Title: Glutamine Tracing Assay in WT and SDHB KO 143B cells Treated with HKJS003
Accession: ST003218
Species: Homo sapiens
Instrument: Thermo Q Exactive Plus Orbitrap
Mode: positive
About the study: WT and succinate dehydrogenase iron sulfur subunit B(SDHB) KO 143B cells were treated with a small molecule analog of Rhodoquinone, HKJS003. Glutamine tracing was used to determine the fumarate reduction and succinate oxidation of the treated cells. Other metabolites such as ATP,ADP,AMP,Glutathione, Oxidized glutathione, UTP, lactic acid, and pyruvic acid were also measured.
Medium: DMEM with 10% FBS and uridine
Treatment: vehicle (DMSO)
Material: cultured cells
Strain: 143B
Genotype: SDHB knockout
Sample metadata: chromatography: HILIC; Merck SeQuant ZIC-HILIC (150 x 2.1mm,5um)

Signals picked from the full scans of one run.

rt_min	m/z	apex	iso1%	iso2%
11.07	243.027	3.3e4	-	-
11.07	155.107	3.0e4	-	-
11.09	241.012	9.3e4	-	-
11.09	130.154	4.5e4	-	-
11.09	70.049	3.7e4	-	-
11.09	291.976	3.2e4	-	-
11.09	205.086	3.1e4	-	-
11.09	178.159	2.5e4	-	-
11.11	322.993	1.5e5	-	-
11.11	400.970	5.6e4	-	-
11.11	138.103	3.4e4	-	-
11.11	210.113	2.9e4	-	-
11.11	168.978	2.9e4	-	-
11.11	422.952	2.7e4	-	-
11.14	362.985	2.5e5	-	-
11.14	200.201	2.9e4	-	-
11.14	144.048	2.5e4	-	-
11.16	340.063	2.0e5	-	-
11.16	384.967	1.7e5	-	-
11.16	341.003	1.6e5	-	-
11.16	386.061	7.6e4	-	-
11.16	406.949	4.3e4	-	-
11.16	440.963	4.1e4	-	-
11.16	400.941	3.2e4	-	-
11.16	137.082	2.9e4	-	-
11.16	127.123	2.8e4	-	-
11.16	248.237	2.5e4	-	-
11.16	84.056	2.4e4	-	-
11.16	201.160	2.2e4	-	-
11.19	259.191	3.9e4	-	-
11.19	686.202	3.6e4	-	-
11.19	447.023	3.4e4	-	-
11.19	505.975	3.4e4	-	-
11.19	708.512	3.2e4	-	-
11.19	339.055	3.1e4	-	-
11.19	377.229	2.8e4	-	-
11.19	300.202	2.3e4	-	-
11.21	484.990	4.9e5	13	-
11.21	483.992	1.7e5	-	-
11.21	118.090	4.7e4	-	-
11.21	130.164	4.3e4	-	-
11.21	570.458	3.6e4	-	-
11.21	216.123	3.3e4	-	-
11.21	149.096	3.3e4	-	-
11.21	165.102	3.0e4	-	-
11.21	166.098	2.5e4	-	-
11.21	298.187	2.5e4	-	-
11.23	444.032	3.6e4	-	-
11.23	117.068	3.4e4	-	-
11.23	88.079	3.3e4	-	-
11.23	158.081	2.9e4	-	-
11.23	129.055	2.9e4	-	-
11.26	506.972	8.9e4	-	-
11.26	232.170	4.5e4	-	-
11.26	167.082	3.5e4	-	-
11.28	159.100	3.9e4	-	-
11.28	196.133	3.4e4	-	-
11.28	393.206	3.3e4	-	-
11.28	343.073	2.9e4	-	-
11.31	138.066	3.8e4	-	-
11.31	117.068	3.7e4	-	-
11.31	399.145	3.6e4	-	-
11.31	358.234	3.2e4	-	-
11.31	183.102	2.9e4	-	-
11.31	227.201	2.8e4	-	-
11.31	344.071	2.8e4	-	-
11.31	113.048	2.7e4	-	-
11.31	495.075	2.6e4	-	-
11.33	72.045	3.5e4	-	-
11.33	182.118	2.9e4	-	-
11.33	392.996	2.5e4	-	-
11.33	272.222	2.4e4	-	-
11.36	83.061	4.7e5	-	-
11.36	177.087	1.7e5	-	-
11.36	233.655	4.7e4	-	-
11.36	97.085	3.0e4	-	-
11.36	279.102	2.9e4	-	-
11.36	131.156	2.9e4	-	-
11.38	155.079	7.5e4	-	-
11.38	177.061	5.6e4	-	-
11.38	197.154	2.8e4	-	-
11.38	180.045	2.8e4	-	-
11.38	191.139	2.7e4	-	-
11.40	114.055	3.8e4	-	-
11.40	220.133	3.7e4	-	-
11.40	429.279	2.6e4	-	-
11.43	344.185	3.6e4	-	-
11.43	87.045	3.6e4	-	-
11.43	180.138	3.0e4	-	-
11.43	211.133	2.9e4	-	-
11.43	278.910	2.6e4	-	-
11.43	313.176	2.5e4	-	-
11.45	134.094	4.4e4	-	-
11.45	152.082	4.4e4	-	-
11.45	117.068	4.0e4	-	-
11.45	208.133	3.6e4	-	-
11.45	192.175	3.5e4	-	-
11.45	163.076	3.4e4	-	-
11.45	192.123	3.2e4	-	-
11.45	123.092	3.1e4	-	-
